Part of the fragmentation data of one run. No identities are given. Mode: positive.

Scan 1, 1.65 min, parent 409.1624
{"mz": [289.1105, 391.1480, 283.0904, 353.0781, 200.1916, 377.1341, 307.1392, 391.6775, 273.1396, 373.3157], "intensity": [100, 43, 40, 25, 21, 20, 20, 16, 12, 11]}

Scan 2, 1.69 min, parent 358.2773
{"mz": [298.0314, 340.0072, 269.9749, 342.0933, 330.1849, 269.0246, 236.1836, 287.8617, 322.0082, 315.0858], "intensity": [100, 65, 63, 35, 35, 31, 23, 23, 20, 19]}

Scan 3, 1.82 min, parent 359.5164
{"mz": [341.1035, 341.7326, 164.8888, 177.2222, 331.1986, 172.9888, 342.3231, 300.9126, 315.1005, 270.2234], "intensity": [100, 48, 45, 27, 26, 19, 17, 15, 12, 11]}

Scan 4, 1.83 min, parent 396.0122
{"mz": [377.3640, 378.4460, 349.8625, 336.2210, 236.1451, 359.7727, 339.2297, 234.9091, 354.1818], "intensity": [100, 48, 26, 13, 12, 7, 7, 4, 3]}

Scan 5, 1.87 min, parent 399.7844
{"mz": [299.0619, 199.1263, 381.3358, 382.1394, 296.2160, 255.3159, 98.8656, 269.0509, 173.1301, 213.2208], "intensity": [100, 49, 39, 14, 13, 10, 5, 5, 5, 5]}

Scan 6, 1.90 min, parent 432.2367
{"mz": [387.0352, 344.0553, 343.0901, 396.0313, 342.1178, 281.0352, 414.6730, 263.0697, 413.9044, 218.9864], "intensity": [100, 32, 13, 7, 7, 6, 6, 6, 6, 3]}

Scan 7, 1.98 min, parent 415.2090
{"mz": [118.9796, 326.8901, 294.9950, 127.0089, 133.0303, 341.0261, 397.1112, 277.0371, 328.0057, 279.1407], "intensity": [100, 25, 16, 9, 7, 5, 5, 4, 3, 2]}

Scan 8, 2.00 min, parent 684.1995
{"mz": [428.8860, 341.0057, 355.0299, 666.6926, 358.9569, 220.9614, 325.0097, 637.7090, 267.0132, 503.3756], "intensity": [100, 32, 28, 5, 5, 4, 3, 3, 2, 2]}

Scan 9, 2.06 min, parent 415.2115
{"mz": [118.9943, 326.9243, 295.1313, 397.0515, 132.9822, 126.9867, 277.1367, 341.1104, 151.0558], "intensity": [100, 29, 14, 8, 6, 6, 5, 4, 3]}

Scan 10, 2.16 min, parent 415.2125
{"mz": [118.9754, 327.0025, 295.0934, 127.0097, 133.0546, 277.1269, 397.0141, 341.0453, 279.1175, 172.9682], "intensity": [100, 16, 14, 7, 6, 4, 4, 4, 2, 2]}

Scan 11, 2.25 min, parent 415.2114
{"mz": [118.9697, 326.9158, 294.9884, 132.9879, 126.9888, 341.0637, 277.0639, 396.9533, 144.9366, 279.1258], "intensity": [100, 19, 13, 8, 7, 5, 5, 3, 2, 2]}

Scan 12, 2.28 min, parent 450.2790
{"mz": [235.9707, 237.0449, 413.9356, 432.0233, 405.0050, 417.0471, 346.9513, 442.1391, 406.2268, 350.9091], "intensity": [100, 92, 28, 24, 22, 7, 6, 5, 4, 3]}

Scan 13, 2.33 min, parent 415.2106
{"mz": [118.9918, 327.0159, 295.0501, 132.9768, 397.2201, 127.0683, 173.0468, 277.0583, 344.7776, 341.0688], "intensity": [100, 19, 14, 10, 6, 5, 4, 4, 3, 3]}

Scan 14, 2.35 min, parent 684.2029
{"mz": [429.0423, 341.1312, 355.0954, 666.2797, 224.9866, 358.9093, 267.0139, 444.4968], "intensity": [100, 31, 20, 3, 3, 2, 2, 2]}

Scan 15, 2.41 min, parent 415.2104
{"mz": [118.9969, 327.0051, 295.1222, 133.0260, 127.0265, 277.0052, 340.9144, 279.1611, 173.0492, 397.1710], "intensity": [100, 28, 11, 10, 9, 6, 5, 4, 4, 3]}

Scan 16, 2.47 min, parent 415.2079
{"mz": [118.9967, 326.9424, 295.0797, 133.0534, 397.0637, 277.2177, 173.0833, 340.9551, 126.9968, 344.6873], "intensity": [100, 30, 12, 9, 8, 5, 5, 5, 4, 3]}

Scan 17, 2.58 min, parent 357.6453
{"mz": [269.0326, 270.0596, 341.0230, 298.0361, 267.1540, 339.0951, 268.0479, 287.0865, 316.1284, 298.9938], "intensity": [100, 28, 20, 19, 14, 14, 10, 8, 7, 5]}

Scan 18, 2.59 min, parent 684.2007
{"mz": [428.9016, 341.0522, 355.1098, 666.7632, 281.1792, 267.0897, 221.1314, 665.7400], "intensity": [100, 23, 13, 6, 5, 5, 3, 2]}

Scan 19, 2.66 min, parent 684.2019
{"mz": [428.9618, 341.0903, 354.9656, 666.3395, 637.9354, 267.0422, 502.8523, 220.9709, 380.4478, 615.6508], "intensity": [100, 30, 20, 6, 5, 4, 3, 3, 3, 2]}

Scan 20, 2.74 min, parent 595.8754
{"mz": [578.1179, 577.4634, 549.6829, 510.3193, 559.6364, 552.9091, 342.1818], "intensity": [100, 28, 21, 16, 4, 4, 4]}

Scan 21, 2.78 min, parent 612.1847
{"mz": [357.0103, 355.1261, 356.1133, 566.6866, 593.6263, 575.8857, 416.8327, 486.4597, 223.0999, 578.7943], "intensity": [100, 73, 44, 11, 10, 9, 8, 6, 6, 5]}

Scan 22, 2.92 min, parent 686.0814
{"mz": [431.0633, 429.0920, 430.1015, 343.0464, 354.9983, 341.1300, 341.7641, 357.1936, 356.0042, 650.2733], "intensity": [100, 51, 49, 30, 23, 18, 17, 17, 8, 8]}

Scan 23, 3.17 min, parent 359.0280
{"mz": [165.0843, 133.0678, 341.2302, 88.9690, 177.0581, 209.1220, 315.0652, 271.0785, 253.1406, 121.0798], "intensity": [100, 31, 26, 20, 18, 17, 17, 13, 12, 9]}

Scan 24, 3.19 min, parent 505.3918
{"mz": [283.0655, 281.1136, 488.9103, 487.2541, 417.0467, 282.0030, 352.8861, 334.8820, 488.1772, 343.0490], "intensity": [100, 75, 54, 38, 36, 33, 30, 29, 25, 25]}

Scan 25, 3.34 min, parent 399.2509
{"mz": [299.0773, 198.9890, 381.0294], "intensity": [100, 21, 2]}

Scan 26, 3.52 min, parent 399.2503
{"mz": [299.0534, 199.0577, 296.2780, 341.1264, 381.1608], "intensity": [100, 23, 11, 3, 3]}

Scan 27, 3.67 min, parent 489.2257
{"mz": [383.0878, 292.9380, 369.1918, 400.9222, 228.9518, 471.1818, 119.0481, 472.2192, 209.1311, 207.2088], "intensity": [100, 80, 68, 65, 50, 50, 45, 37, 27, 25]}

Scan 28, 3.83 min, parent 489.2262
{"mz": [292.9949, 383.0793, 369.1447, 118.9439, 228.9640, 401.0030, 209.1117, 247.0676, 264.9673, 207.1333], "intensity": [100, 96, 81, 42, 37, 36, 32, 24, 23, 22]}

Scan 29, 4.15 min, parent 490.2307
{"mz": [384.2247, 294.0136, 370.1882, 293.0859, 119.0481, 228.9924, 210.2391, 383.1834, 401.9053, 472.3594], "intensity": [100, 91, 58, 57, 57, 46, 38, 38, 30, 27]}

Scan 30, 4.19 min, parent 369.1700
{"mz": [104.9662, 249.1474, 327.1320, 281.0178, 119.0204, 351.2260, 263.1805, 270.2798, 203.0386, 185.0678], "intensity": [100, 27, 17, 12, 11, 11, 6, 6, 6, 6]}

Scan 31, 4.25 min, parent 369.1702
{"mz": [104.9567, 327.0914, 281.0598, 351.2125, 249.1357, 270.1473, 119.0655, 324.3568, 350.4258, 311.1379], "intensity": [100, 32, 28, 20, 16, 14, 14, 13, 9, 8]}

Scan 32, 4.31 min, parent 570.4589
{"mz": [553.2164, 552.3575, 371.1768, 385.0816, 184.0040, 465.2999], "intensity": [100, 14, 10, 3, 3, 2]}

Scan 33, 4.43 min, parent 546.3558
{"mz": [528.2913, 529.2089, 184.0842, 488.2809, 332.8144, 529.9192, 477.7356], "intensity": [100, 33, 27, 4, 3, 3, 2]}

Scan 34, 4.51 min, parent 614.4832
{"mz": [597.2655, 415.2784, 596.5439, 553.2421, 309.1021, 357.1171, 177.1244, 221.0859, 265.0873], "intensity": [100, 18, 12, 3, 3, 2, 2, 2, 2]}

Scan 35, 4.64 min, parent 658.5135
{"mz": [641.3786, 459.2267, 640.6597, 221.0859, 650.1871, 264.8855, 309.1968, 271.1164, 371.1332, 639.9968], "intensity": [100, 41, 18, 6, 4, 4, 3, 3, 2, 2]}

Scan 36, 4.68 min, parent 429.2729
{"mz": [340.9310, 172.9240, 371.1096, 309.3533, 358.8557, 155.9541, 132.0067, 310.3866, 411.1526, 114.9452], "intensity": [100, 51, 20, 19, 7, 6, 6, 6, 5, 5]}

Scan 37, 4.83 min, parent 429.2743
{"mz": [340.9495, 172.9266, 371.1842, 309.2874, 114.9063, 131.9811, 310.3256, 155.9811, 411.4048], "intensity": [100, 48, 17, 10, 10, 7, 4, 4, 3]}

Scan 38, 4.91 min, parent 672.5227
{"mz": [655.3378, 459.1985, 654.4396, 586.7292, 637.2014, 658.7361, 478.7721, 663.0287, 613.4437, 642.3240], "intensity": [100, 17, 10, 5, 4, 4, 4, 3, 3, 3]}

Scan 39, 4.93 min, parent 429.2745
{"mz": [340.9619, 172.9435, 371.1676, 310.3851, 131.9829, 114.9687, 155.9645, 358.6586, 322.2809, 309.2434], "intensity": [100, 58, 21, 7, 7, 6, 6, 6, 5, 5]}

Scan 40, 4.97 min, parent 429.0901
{"mz": [340.9444, 172.9121, 371.1991, 322.3551, 132.0049, 114.9500, 309.3335, 325.3550, 155.9194, 411.1115], "intensity": [100, 65, 19, 11, 8, 8, 7, 7, 6, 4]}

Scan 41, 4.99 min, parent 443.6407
{"mz": [385.2065, 425.2394, 173.0195, 427.0990, 397.8575, 272.9538, 221.1482, 387.2750, 426.0619, 383.8405], "intensity": [100, 25, 22, 14, 10, 9, 9, 8, 7, 7]}

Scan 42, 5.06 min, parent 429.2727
{"mz": [340.9955, 172.9547, 371.1644, 156.0207, 114.8765, 131.9739, 358.7350, 309.3352, 325.3831, 326.3915], "intensity": [100, 58, 19, 8, 7, 7, 6, 3, 3, 2]}

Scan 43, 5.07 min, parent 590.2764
{"mz": [573.2433, 572.5316, 521.8201, 460.2961, 377.1930, 571.7027, 500.7323, 488.2344, 546.1862, 534.2230], "intensity": [100, 51, 23, 20, 19, 16, 14, 13, 11, 10]}

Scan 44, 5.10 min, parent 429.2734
{"mz": [340.9688, 172.9261, 371.2386, 131.9023, 114.8990, 156.0169, 358.7137, 323.3997, 411.1047, 322.3636], "intensity": [100, 66, 23, 8, 8, 7, 5, 5, 4, 4]}

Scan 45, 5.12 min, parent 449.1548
{"mz": [236.0474, 361.0865, 238.9878, 431.3094, 430.4519, 432.9078, 359.0096, 419.3567, 177.0031], "intensity": [100, 14, 13, 10, 6, 6, 2, 2, 2]}

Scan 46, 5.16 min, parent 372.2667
{"mz": [355.8978, 283.1679, 312.1600, 310.3463, 353.7491, 354.4088, 231.0376, 354.9701, 282.0790, 313.1749], "intensity": [100, 19, 16, 10, 9, 8, 8, 6, 4, 4]}

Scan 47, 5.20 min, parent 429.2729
{"mz": [340.9395, 172.9339, 371.2416, 114.9185, 131.9757, 155.9217, 358.6948, 411.3021], "intensity": [100, 74, 22, 10, 9, 9, 7, 4]}

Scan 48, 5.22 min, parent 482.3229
{"mz": [464.1977, 465.2081, 341.3634, 422.7214, 446.0183, 135.0815, 391.7433, 421.4533, 377.8101, 452.1275], "intensity": [100, 72, 46, 12, 3, 3, 3, 3, 3, 2]}

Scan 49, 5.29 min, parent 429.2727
{"mz": [340.9307, 172.9248, 371.1458, 155.9094, 114.8416, 131.9812, 358.7519, 309.3000, 369.2276], "intensity": [100, 90, 24, 13, 11, 10, 8, 3, 3]}

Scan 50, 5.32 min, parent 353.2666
{"mz": [312.1274, 335.2894, 336.0333, 294.9189, 177.1410, 216.9578, 309.2222, 226.7859, 285.1249, 282.3168], "intensity": [100, 89, 71, 66, 38, 34, 26, 25, 16, 14]}

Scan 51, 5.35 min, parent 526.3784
{"mz": [508.3246, 509.3033, 183.9937, 185.0102, 507.8209, 186.0771, 465.1732, 506.1470], "intensity": [100, 52, 17, 6, 5, 3, 3, 3]}

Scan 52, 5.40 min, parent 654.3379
{"mz": [637.3617, 636.4819, 389.7336, 586.2670, 595.5588, 586.9520, 635.8052, 607.8557, 546.4606, 299.2262], "intensity": [100, 48, 26, 19, 18, 16, 12, 9, 9, 9]}

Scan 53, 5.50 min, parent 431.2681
{"mz": [174.9338, 342.9465, 373.2140, 311.2617, 158.0331, 116.9856, 413.4405, 133.8889, 324.3351, 312.3278], "intensity": [100, 39, 26, 25, 14, 11, 7, 7, 7, 7]}

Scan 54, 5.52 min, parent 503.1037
{"mz": [280.9873, 439.1988, 415.0666, 485.1609, 221.0720, 298.6899, 440.2130, 340.9891, 445.1635, 457.2100], "intensity": [100, 43, 24, 11, 9, 8, 8, 6, 5, 5]}

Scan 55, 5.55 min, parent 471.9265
{"mz": [453.3614, 359.3425, 427.2592, 413.3636, 315.1450, 435.2705, 404.2157, 454.4081, 277.0888, 462.5418], "intensity": [100, 95, 87, 70, 57, 49, 47, 46, 33, 25]}

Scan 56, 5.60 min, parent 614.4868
{"mz": [597.3407, 596.4219, 415.3195, 357.0956, 367.3684, 546.1911, 554.0228, 358.0995, 271.2644, 551.2859], "intensity": [100, 22, 12, 10, 9, 7, 6, 5, 5, 4]}

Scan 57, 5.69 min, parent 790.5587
{"mz": [605.5880, 772.5651, 771.7904, 722.1469, 773.5558, 743.9570, 446.3611, 731.1389, 732.6927, 759.7656], "intensity": [100, 20, 14, 11, 11, 10, 9, 7, 6, 5]}

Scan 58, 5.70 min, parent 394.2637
{"mz": [376.1910, 326.0179, 333.9798, 308.9572, 377.0466, 295.3592, 350.9968, 334.9550, 322.8686, 229.0438], "intensity": [100, 65, 39, 22, 21, 21, 20, 12, 10, 9]}

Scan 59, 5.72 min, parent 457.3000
{"mz": [172.9439, 399.1296, 401.2291, 341.0685, 114.8877, 131.9780, 155.9691, 389.0283, 439.3424, 438.7789], "intensity": [100, 91, 45, 35, 20, 17, 14, 9, 9, 5]}

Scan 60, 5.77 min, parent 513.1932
{"mz": [445.2113, 495.2754, 494.6836, 496.1747, 467.0027, 299.2338, 377.3148, 455.2310, 417.4028, 341.6761], "intensity": [100, 81, 41, 28, 25, 7, 7, 7, 6, 5]}

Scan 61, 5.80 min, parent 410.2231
{"mz": [392.2043, 365.8079, 342.0000, 401.4047, 291.8564, 354.2250, 196.7761, 324.8587, 196.0909, 199.9091], "intensity": [100, 23, 17, 16, 16, 15, 13, 11, 6, 5]}

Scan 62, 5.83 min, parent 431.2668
{"mz": [174.9624, 342.9979, 373.1861, 116.9657, 311.2865, 157.9193, 341.0728, 324.3331, 342.0885, 173.0725], "intensity": [100, 35, 24, 14, 11, 9, 7, 6, 6, 5]}

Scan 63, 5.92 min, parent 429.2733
{"mz": [340.9674, 172.9384, 371.1605, 114.9212, 131.8735, 358.6750, 156.0108, 411.3307], "intensity": [100, 85, 27, 12, 11, 9, 6, 3]}

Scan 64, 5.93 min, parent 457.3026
{"mz": [172.9762, 399.0935, 401.1625, 341.2145, 114.9803, 156.0166, 131.9957, 388.6937, 438.7582, 439.3787], "intensity": [100, 86, 31, 21, 13, 10, 8, 6, 6, 5]}

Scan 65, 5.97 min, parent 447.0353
{"mz": [430.9331, 429.2643, 378.9255, 428.2896, 341.1859, 342.9560, 389.0070, 177.0750, 401.1334, 410.4566], "intensity": [100, 20, 18, 15, 9, 7, 6, 6, 6, 4]}

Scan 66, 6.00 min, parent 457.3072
{"mz": [399.0759, 172.9269, 341.1856, 401.2922, 114.8974, 155.9877, 132.0251, 389.0415, 327.1865, 439.3253], "intensity": [100, 90, 32, 26, 17, 13, 12, 9, 6, 3]}

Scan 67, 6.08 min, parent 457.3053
{"mz": [172.9477, 399.2390, 401.1237, 341.0784, 156.0130, 114.9392, 131.9661, 439.2654, 257.1459, 389.1371], "intensity": [100, 76, 38, 16, 11, 11, 11, 9, 7, 4]}

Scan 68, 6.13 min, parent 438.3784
{"mz": [421.3469, 391.8829, 377.9885, 285.1042, 154.1856, 352.9187, 370.8616, 402.7773, 224.9511, 393.0477], "intensity": [100, 43, 27, 26, 17, 16, 14, 10, 10, 9]}

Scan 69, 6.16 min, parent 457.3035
{"mz": [172.9379, 399.1335, 401.3224, 114.8743, 131.8642, 155.8819, 341.1808, 439.2279, 257.2755], "intensity": [100, 53, 42, 17, 15, 13, 8, 6, 3]}

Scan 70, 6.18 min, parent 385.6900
{"mz": [367.2819, 215.0456, 317.9959, 342.0044, 329.3686, 241.1344, 273.2720, 324.1985, 367.9808, 326.9000], "intensity": [100, 26, 18, 16, 12, 11, 11, 11, 9, 7]}

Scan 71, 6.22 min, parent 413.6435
{"mz": [301.0664, 395.1039, 188.9727, 171.1110, 302.2699, 354.9494, 396.4359, 108.9947, 356.1446, 367.7222], "intensity": [100, 11, 11, 10, 10, 7, 5, 4, 3, 3]}

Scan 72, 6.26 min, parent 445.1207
{"mz": [428.9005, 427.0407, 341.0551, 175.0282, 274.9214, 399.0786, 173.1547], "intensity": [100, 12, 10, 4, 4, 3, 2]}

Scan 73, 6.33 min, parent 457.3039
{"mz": [172.8998, 399.2092, 114.9639, 132.0282, 155.9045, 401.2703, 439.3074, 341.3165, 388.8404], "intensity": [100, 41, 14, 14, 13, 9, 6, 3, 3]}

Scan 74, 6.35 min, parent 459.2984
{"mz": [174.9200, 401.2761, 157.9862, 133.9891, 116.8598, 390.8570, 172.9675, 329.4081, 340.2367, 441.2970], "intensity": [100, 36, 12, 12, 12, 8, 6, 6, 5, 4]}

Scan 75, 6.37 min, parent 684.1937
{"mz": [428.9632, 341.0629, 354.9009, 667.0625, 666.2734, 624.0132, 266.9966, 655.7751], "intensity": [100, 29, 17, 7, 6, 4, 3, 2]}

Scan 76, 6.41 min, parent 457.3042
{"mz": [172.9357, 399.2240, 155.9188, 131.9862, 114.8674, 439.1509, 401.2003, 341.0561], "intensity": [100, 36, 14, 13, 12, 4, 4, 3]}

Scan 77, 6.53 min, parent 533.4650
{"mz": [516.1904, 465.0056, 488.9954, 515.3649, 486.9079, 473.2758, 295.2202, 495.4007, 319.9551, 474.5006], "intensity": [100, 97, 36, 34, 28, 26, 16, 16, 13, 11]}

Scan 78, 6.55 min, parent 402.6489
{"mz": [283.3272, 384.3747, 258.1410, 385.3260, 366.3896, 174.1194, 334.0089, 270.1711, 316.9250, 344.0979], "intensity": [100, 96, 26, 25, 22, 12, 11, 11, 10, 9]}

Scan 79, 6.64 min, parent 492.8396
{"mz": [349.2204, 474.4616, 424.7876, 447.0366, 474.9876, 341.2139, 254.2707, 402.2201, 425.4129, 436.3211], "intensity": [100, 27, 17, 16, 9, 6, 6, 5, 5, 5]}

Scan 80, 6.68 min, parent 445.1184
{"mz": [428.9188, 341.0550, 427.0501], "intensity": [100, 13, 11]}

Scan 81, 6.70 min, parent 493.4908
{"mz": [349.2161, 327.2584, 433.3652, 424.9159, 407.7894, 457.7258, 449.0829, 405.1317, 390.3176, 426.1334], "intensity": [100, 30, 9, 8, 8, 7, 6, 6, 6, 4]}

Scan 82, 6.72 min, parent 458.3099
{"mz": [172.9509, 400.1203, 174.0159, 131.9820, 156.0384, 397.9364, 114.9952, 399.3457, 390.1439, 439.9749], "intensity": [100, 62, 35, 16, 10, 9, 8, 6, 6, 6]}

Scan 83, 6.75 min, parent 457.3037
{"mz": [172.9581, 399.1985, 114.9642, 155.9453, 131.8893, 329.2446], "intensity": [100, 29, 15, 13, 12, 3]}

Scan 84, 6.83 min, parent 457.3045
{"mz": [172.9431, 399.1750, 114.8758, 131.9886, 155.9115], "intensity": [100, 31, 16, 14, 11]}

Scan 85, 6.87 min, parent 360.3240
{"mz": [341.9389, 292.9044, 274.9629, 291.9844, 300.0037, 314.0566, 316.0392, 129.1270, 254.2244, 343.2727], "intensity": [100, 74, 43, 32, 26, 17, 15, 15, 13, 7]}

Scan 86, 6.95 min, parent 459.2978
{"mz": [174.9287, 401.2354, 116.9612, 157.9658, 133.9435, 390.8407, 173.0064, 174.0192, 329.1722, 400.3624], "intensity": [100, 34, 13, 10, 10, 6, 6, 6, 4, 4]}

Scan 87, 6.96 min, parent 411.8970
{"mz": [394.2954, 329.2223, 393.2462, 366.0883, 180.9537, 343.8252, 351.8390, 239.2339, 262.2339, 109.1308], "intensity": [100, 40, 40, 19, 18, 16, 12, 12, 11, 9]}

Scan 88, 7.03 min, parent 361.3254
{"mz": [305.1669, 343.1608, 292.9600, 301.2060, 329.3127, 225.1296, 324.9595, 189.0477, 317.1344, 249.0000], "intensity": [100, 27, 21, 9, 6, 5, 5, 5, 5, 3]}

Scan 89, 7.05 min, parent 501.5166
{"mz": [465.1749, 440.8293, 432.7669, 433.3049, 482.5437, 454.7340, 456.4128, 350.4075, 288.0320, 457.1404], "intensity": [100, 97, 91, 50, 43, 37, 27, 26, 25, 20]}

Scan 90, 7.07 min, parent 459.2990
{"mz": [174.9391, 401.1759, 116.9488, 157.9987, 133.9713, 173.0285, 174.0802, 440.9915, 329.2351, 391.0858], "intensity": [100, 34, 15, 14, 12, 8, 4, 3, 2, 2]}

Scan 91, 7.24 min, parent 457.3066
{"mz": [172.9232, 399.3124, 131.9066, 114.9496, 156.0327, 439.2146, 388.8865, 389.7284], "intensity": [100, 40, 14, 14, 10, 8, 2, 2]}

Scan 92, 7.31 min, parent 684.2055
{"mz": [429.0812, 341.1335, 354.9385, 667.3425, 428.4628, 267.0452, 624.0108, 280.9881, 596.2322, 458.7704], "intensity": [100, 48, 14, 12, 10, 6, 5, 5, 3, 3]}

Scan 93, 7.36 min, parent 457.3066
{"mz": [173.0690, 399.2480, 439.2961, 114.9398, 131.9944, 410.9654, 371.8858, 388.8701, 155.9604, 219.2269], "intensity": [100, 43, 14, 14, 12, 10, 7, 6, 6, 5]}

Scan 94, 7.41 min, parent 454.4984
{"mz": [407.8023, 369.8896, 394.0227, 368.4486, 386.0011, 437.3320, 241.0104, 151.1817, 410.0393, 311.0392], "intensity": [100, 83, 74, 64, 53, 52, 37, 37, 25, 23]}

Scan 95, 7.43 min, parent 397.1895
{"mz": [379.3149, 329.0760, 315.2886, 228.9138, 147.0068, 226.9632, 269.2265, 338.9639, 351.1416, 358.9653], "intensity": [100, 60, 39, 25, 22, 16, 14, 14, 13, 13]}

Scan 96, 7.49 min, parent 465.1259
{"mz": [264.2348, 446.4712, 283.2035, 447.2993, 397.1219, 265.1902, 177.1320, 171.1764, 445.9085, 420.8783], "intensity": [100, 50, 43, 33, 19, 17, 13, 11, 9, 8]}

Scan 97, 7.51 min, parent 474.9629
{"mz": [418.2341, 417.0435, 419.1351, 457.1029, 406.8207, 415.1909, 362.2751, 442.4167, 256.2195, 338.8619], "intensity": [100, 33, 19, 12, 10, 8, 6, 4, 4, 4]}

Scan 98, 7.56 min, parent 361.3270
{"mz": [342.9592, 292.9644, 302.9662, 343.6560, 203.0455, 300.9234, 161.0982, 293.9102, 305.3157, 249.1393], "intensity": [100, 65, 39, 25, 25, 22, 18, 16, 12, 11]}

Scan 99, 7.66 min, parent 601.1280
{"mz": [583.2740, 584.2930, 532.7310, 465.1132, 592.4044, 554.9903, 352.0505, 300.9602, 582.0377, 227.0453], "intensity": [100, 25, 15, 12, 9, 8, 6, 6, 5, 5]}

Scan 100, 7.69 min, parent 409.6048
{"mz": [391.2843, 392.0941, 340.8263, 342.0357, 193.1862, 365.2871, 359.4085, 350.8651, 324.7810, 185.2391], "intensity": [100, 63, 54, 31, 30, 28, 18, 17, 16, 15]}

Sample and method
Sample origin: Mus musculus
Mass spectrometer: LTQ-FT Thermo Scientific
Preparation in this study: Lipid droplets isolated from mouse liver, lipids extracted, diluted 1:50 for TG and 1:3 for phospholipids; reverse-phase C18 UHPLC (Hypersil GOLD) with positive ESI on LTQ-FT Ultra.
Treatment: fed normal chow diet
Genotype: wild type
Material: hepatocyte lipid droplets
Method: TG positive mode LC-MS, LTQ ion trap
Dataset: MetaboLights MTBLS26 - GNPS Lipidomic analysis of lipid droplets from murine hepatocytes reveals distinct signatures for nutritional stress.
